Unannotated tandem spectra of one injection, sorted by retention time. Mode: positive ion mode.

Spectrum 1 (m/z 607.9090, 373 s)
89.0642 (418) 133.0916 (976)
144.0823 (165) 166.0979 (158)
177.1199 (460) 221.1488 (166)
316.1994 (999) 481.2844 (169)
525.3084 (154) 569.3401 (191)

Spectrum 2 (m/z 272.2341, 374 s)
71.0887 (48) 81.0738 (81)
85.1050 (50) 90.0592 (999)
95.0900 (266) 109.1058 (114)

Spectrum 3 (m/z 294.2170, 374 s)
109.9973 (58) 112.0421 (273)
223.1478 (113) 266.1901 (221)
267.1925 (179) 270.1886 (64)
276.2050 (43) 284.2014 (109)
285.2045 (107) 294.2162 (999)

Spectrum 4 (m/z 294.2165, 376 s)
112.0418 (306) 128.0078 (27)
223.1499 (26) 223.1747 (24)
242.1617 (28) 266.1888 (74)
267.1956 (51) 284.2019 (48)
285.2039 (38) 294.2167 (999)

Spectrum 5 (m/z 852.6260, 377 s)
310.1796 (223) 316.1970 (935)
328.1910 (140) 399.2304 (93)
537.4130 (64) 581.4026 (999)
582.4061 (353) 583.4078 (70)
757.4952 (67)

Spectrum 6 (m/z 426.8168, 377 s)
90.0584 (424) 223.1450 (171)
266.1884 (899) 267.1903 (182)
284.2001 (634) 302.2111 (213)
310.1792 (999) 311.1838 (165)
328.1907 (475) 399.2297 (127)

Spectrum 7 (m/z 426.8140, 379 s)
90.0576 (350) 223.1431 (241)
241.1528 (132) 266.1860 (999)
267.1903 (146) 284.1974 (644)
302.2076 (150) 310.1770 (936)
311.1801 (159) 328.1864 (498)

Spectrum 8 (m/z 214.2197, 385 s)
81.0732 (36) 102.0925 (116)
116.1088 (84) 130.1257 (36)
196.2103 (56) 214.2200 (999)

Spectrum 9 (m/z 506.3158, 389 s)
133.0999 (37) 165.0890 (39)
195.0063 (122) 198.1272 (113)
244.1324 (56) 313.2804 (73)
314.2829 (54) 427.2843 (114)
462.3755 (41) 506.3152 (999)

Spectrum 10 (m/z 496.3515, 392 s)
86.0981 (44) 104.1094 (258)
125.0027 (76) 184.0781 (999)
185.0815 (68) 313.2829 (40)
478.3406 (60) 493.3252 (60)
496.3524 (228)

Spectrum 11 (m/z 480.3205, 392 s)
109.1043 (50) 135.1188 (46)
165.0937 (100) 265.2571 (44)
308.3002 (196) 339.2977 (999)
340.3021 (224) 353.1781 (75)
478.2943 (186) 478.7942 (129)

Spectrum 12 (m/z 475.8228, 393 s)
89.0635 (643) 121.0697 (934)
133.0912 (773) 147.0868 (375)
165.0977 (514) 177.1196 (409)
233.1989 (999) 277.2265 (489)
407.2201 (360) 451.2471 (434)

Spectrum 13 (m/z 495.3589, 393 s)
89.0635 (309) 121.0695 (495)
133.0912 (608) 165.0974 (266)
177.1190 (311) 233.1991 (600)
277.2272 (375) 407.2195 (209)
451.2470 (198) 493.3318 (999)

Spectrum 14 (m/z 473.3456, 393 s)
89.0634 (653) 121.0696 (999)
133.0912 (840) 147.0861 (365)
165.0973 (425) 177.1195 (396)
233.1992 (792) 277.2275 (463)
407.2196 (373) 451.2480 (315)

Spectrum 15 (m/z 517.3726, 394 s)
89.0634 (640) 121.0695 (778)
133.0912 (947) 147.0862 (361)
165.0979 (434) 177.1190 (489)
233.1991 (999) 277.2267 (578)
407.2202 (263) 451.2487 (271)

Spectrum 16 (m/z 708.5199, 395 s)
89.0640 (423) 121.0703 (189)
133.0919 (928) 165.0986 (259)
177.1203 (433) 233.2008 (699)
277.2289 (999) 278.2326 (214)
691.4921 (329) 708.5192 (556)

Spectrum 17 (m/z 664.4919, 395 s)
89.0640 (368) 121.0703 (198)
133.0921 (894) 165.0986 (291)
177.1205 (400) 233.2007 (685)
277.2289 (999) 278.2325 (202)
647.4641 (352) 664.4914 (419)

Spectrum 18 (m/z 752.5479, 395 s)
89.0641 (413) 133.0921 (999)
165.0986 (249) 177.1203 (499)
233.2008 (662) 277.2289 (998)
278.2327 (207) 321.2572 (170)
735.5203 (349) 752.5475 (774)

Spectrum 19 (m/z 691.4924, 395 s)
89.0641 (420) 121.0704 (259)
133.0920 (829) 147.0872 (227)
165.0986 (272) 177.1205 (338)
233.2007 (852) 234.2042 (159)
277.2288 (999) 278.2322 (209)

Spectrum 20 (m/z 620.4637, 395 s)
89.0640 (383) 121.0703 (249)
133.0920 (824) 165.0986 (364)
177.1204 (389) 233.2006 (749)
277.2288 (999) 278.2324 (209)
603.4362 (340) 620.4630 (252)

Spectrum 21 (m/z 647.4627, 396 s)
89.0637 (492) 121.0700 (344)
133.0916 (766) 147.0868 (275)
165.0980 (335) 177.1200 (291)
233.2000 (995) 234.2036 (175)
277.2279 (999) 278.2315 (215)

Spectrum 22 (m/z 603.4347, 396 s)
89.0638 (428) 121.0699 (387)
133.0916 (675) 147.0869 (269)
165.0980 (354) 177.1204 (236)
233.2000 (999) 234.2034 (191)
277.2280 (910) 278.2315 (198)

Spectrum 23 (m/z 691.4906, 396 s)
89.0637 (480) 121.0700 (261)
133.0916 (851) 147.0868 (232)
165.0981 (282) 177.1200 (328)
233.2000 (889) 234.2034 (164)
277.2278 (999) 278.2316 (211)

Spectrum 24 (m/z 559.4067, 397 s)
89.0638 (412) 121.0699 (465)
133.0916 (571) 147.0868 (284)
165.0981 (393) 177.1205 (180)
233.2000 (999) 234.2034 (186)
277.2279 (784) 278.2314 (174)

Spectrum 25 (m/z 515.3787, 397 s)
89.0638 (398) 121.0700 (645)
133.0916 (474) 147.0867 (302)
165.0980 (424) 177.1215 (126)
233.2001 (999) 234.2037 (181)
277.2278 (622) 278.2314 (128)

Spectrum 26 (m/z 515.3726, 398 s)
89.0626 (374) 121.0684 (623)
133.0899 (437) 147.0850 (304)
165.0959 (415) 177.1195 (123)
233.1971 (999) 234.2006 (187)
277.2244 (633) 278.2283 (139)

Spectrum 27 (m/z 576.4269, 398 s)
89.0627 (422) 121.0686 (352)
133.0900 (791) 147.0849 (221)
165.0960 (454) 177.1177 (354)
233.1972 (847) 277.2245 (999)
447.2714 (226) 559.3997 (306)

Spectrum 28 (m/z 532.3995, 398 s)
89.0626 (460) 121.0685 (576)
133.0900 (795) 147.0849 (267)
165.0959 (599) 177.1178 (310)
233.1972 (999) 277.2246 (996)
403.2440 (385) 515.3726 (274)

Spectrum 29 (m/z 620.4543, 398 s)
89.0626 (415) 121.0685 (258)
133.0899 (818) 147.0851 (200)
165.0962 (336) 177.1178 (355)
233.1972 (776) 277.2248 (999)
603.4269 (317) 620.4533 (224)

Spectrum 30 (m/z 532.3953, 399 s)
89.0619 (494) 121.0675 (574)
133.0890 (776) 147.0837 (293)
165.0946 (595) 177.1165 (299)
233.1951 (999) 277.2224 (959)
403.2407 (383) 515.3680 (256)

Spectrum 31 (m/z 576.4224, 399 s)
89.0619 (414) 121.0676 (333)
133.0888 (796) 147.0836 (217)
165.0946 (437) 177.1163 (319)
233.1951 (821) 277.2223 (999)
447.2679 (217) 559.3951 (276)

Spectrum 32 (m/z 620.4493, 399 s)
89.0619 (385) 121.0675 (258)
133.0889 (821) 165.0947 (335)
177.1162 (380) 233.1952 (746)
277.2223 (999) 278.2256 (204)
603.4222 (330) 620.4484 (249)

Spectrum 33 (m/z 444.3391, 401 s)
89.0619 (300) 121.0668 (999)
133.0883 (468) 147.0831 (233)
165.0934 (767) 209.1200 (274)
233.1934 (687) 234.1962 (139)
277.2210 (420) 315.1848 (677)

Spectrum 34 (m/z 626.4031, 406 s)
89.0622 (57) 541.0164 (90)
623.0386 (999) 624.0408 (285)
626.4041 (702)

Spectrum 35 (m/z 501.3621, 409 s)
397.2452 (463) 398.2512 (153)
415.2567 (999) 416.2625 (243)
433.2677 (438) 434.2725 (128)
451.2803 (143) 452.2867 (63)
499.3763 (381) 501.3622 (512)

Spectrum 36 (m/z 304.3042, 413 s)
80.0506 (233) 304.3040 (999)

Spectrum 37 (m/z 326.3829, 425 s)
184.2093 (21) 186.2242 (272)
187.2267 (51) 326.3824 (999)

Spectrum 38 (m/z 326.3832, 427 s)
184.2094 (31) 185.2174 (11)
186.2239 (194) 187.2274 (14)
326.3827 (999)

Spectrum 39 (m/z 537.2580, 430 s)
80.9478 (31) 478.2434 (72)
479.2547 (31) 535.3306 (146)
537.2565 (999)

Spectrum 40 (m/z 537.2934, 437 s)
133.0877 (75) 145.0778 (136)
146.0852 (50) 177.0722 (128)
181.0677 (78) 192.0833 (169)
193.0695 (60) 193.0892 (65)
336.1536 (999) 337.1578 (200)

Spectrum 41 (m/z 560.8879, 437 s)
89.0625 (577) 124.0840 (115)
133.0878 (594) 144.0789 (227)
166.0920 (134) 177.0728 (128)
177.1176 (313) 192.0834 (264)
321.1291 (119) 336.1545 (999)

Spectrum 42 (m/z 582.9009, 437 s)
89.0603 (241) 133.0881 (506)
177.1153 (254) 285.1393 (999)
336.1526 (645) 415.2045 (349)
429.2153 (272) 541.3492 (254)
558.0267 (256) 581.3757 (898)

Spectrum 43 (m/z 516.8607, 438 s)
89.0620 (626) 133.0866 (999)
134.0903 (131) 144.0772 (187)
166.0914 (187) 177.1135 (508)
265.1700 (168) 289.1622 (127)
514.3951 (140)

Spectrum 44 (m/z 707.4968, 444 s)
144.0774 (21) 177.1157 (28)
707.4974 (999)

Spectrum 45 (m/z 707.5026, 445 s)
89.0611 (92) 133.0889 (142)
135.0865 (51) 317.2105 (76)
707.4970 (999)

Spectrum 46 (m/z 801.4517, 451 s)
113.0615 (272) 254.2143 (999)
255.2179 (217) 326.3116 (104)
409.2175 (86) 538.5237 (552)
539.5308 (337) 645.4109 (640)
646.4142 (332) 647.4119 (87)

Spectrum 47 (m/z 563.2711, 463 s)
504.2603 (101) 505.2504 (66)
560.3999 (54) 563.2699 (999)

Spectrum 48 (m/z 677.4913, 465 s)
133.0890 (125) 165.0948 (61)
168.1076 (42) 357.2862 (41)
502.3333 (41) 677.4863 (999)

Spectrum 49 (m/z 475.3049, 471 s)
251.0489 (904) 252.0525 (234)
307.1129 (999) 308.1165 (155)
309.1159 (57) 357.2781 (40)
363.1755 (786) 364.1771 (190)
419.2387 (47) 475.3119 (129)

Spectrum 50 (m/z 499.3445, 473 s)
80.9508 (34) 149.1322 (50)
441.2233 (110) 442.2252 (48)
496.3477 (54) 497.2848 (469)
497.3656 (454) 499.3448 (999)

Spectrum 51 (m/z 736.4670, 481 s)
162.0238 (187) 165.0927 (441)
166.0940 (99) 179.0496 (551)
233.0637 (242) 308.0942 (999)
309.0985 (140) 733.4639 (140)
734.4549 (316) 734.9547 (248)

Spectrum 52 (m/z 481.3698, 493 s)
202.0609 (13) 467.3522 (25)
479.3037 (13) 479.3492 (56)
481.3698 (999)

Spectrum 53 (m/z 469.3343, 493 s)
187.0384 (999) 188.0430 (82)
213.0909 (131) 469.3360 (372)

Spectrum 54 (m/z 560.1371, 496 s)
209.0316 (109) 223.0654 (148)
224.0688 (90) 226.0610 (87)
269.0058 (108) 301.2175 (105)
357.0759 (99) 358.0697 (81)
557.3431 (81) 560.1391 (999)

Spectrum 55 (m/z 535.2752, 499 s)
164.0103 (51) 355.0756 (40)
435.2598 (26) 436.2606 (24)
447.2190 (34) 448.2250 (35)
507.2793 (108) 508.2892 (28)
509.2880 (23) 535.2760 (999)

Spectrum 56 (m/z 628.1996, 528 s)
223.0668 (568) 267.0017 (255)
281.0535 (359) 285.0125 (176)
299.0648 (194) 341.0210 (200)
355.0731 (999) 356.0737 (387)
357.0711 (180) 371.1049 (190)

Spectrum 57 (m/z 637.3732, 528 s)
634.1564 (716) 635.1527 (999)
635.5073 (122) 637.3734 (723)

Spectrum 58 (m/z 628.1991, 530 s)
207.0333 (227) 223.0659 (568)
267.0012 (363) 281.0536 (441)
285.0114 (195) 299.0662 (214)
341.0210 (202) 355.0730 (999)
356.0745 (359) 357.0726 (237)

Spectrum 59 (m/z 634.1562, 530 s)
223.0645 (180) 224.0671 (122)
267.9995 (77) 284.0532 (89)
343.0145 (85) 344.0119 (109)
355.0673 (69) 357.0711 (165)
358.0746 (224) 634.1562 (999)

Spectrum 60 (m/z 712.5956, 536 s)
128.0716 (117) 255.2138 (148)
599.4366 (139) 694.5808 (999)
695.5836 (510) 696.5908 (163)
697.5933 (49) 712.5927 (137)

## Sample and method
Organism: Homo sapiens
Acquired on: maXis
Study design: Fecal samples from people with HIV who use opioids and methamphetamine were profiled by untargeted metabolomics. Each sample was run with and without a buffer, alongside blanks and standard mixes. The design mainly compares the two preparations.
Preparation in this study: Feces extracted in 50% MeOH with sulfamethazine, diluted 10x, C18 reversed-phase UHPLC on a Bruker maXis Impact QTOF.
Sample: extract: 50% methanol; clinical group: HIV infection with opioid and methamphetamine addiction; material: feces; treatment: with buffer; method: C18 RP-UHPLC, Bruker maXis Impact
Title: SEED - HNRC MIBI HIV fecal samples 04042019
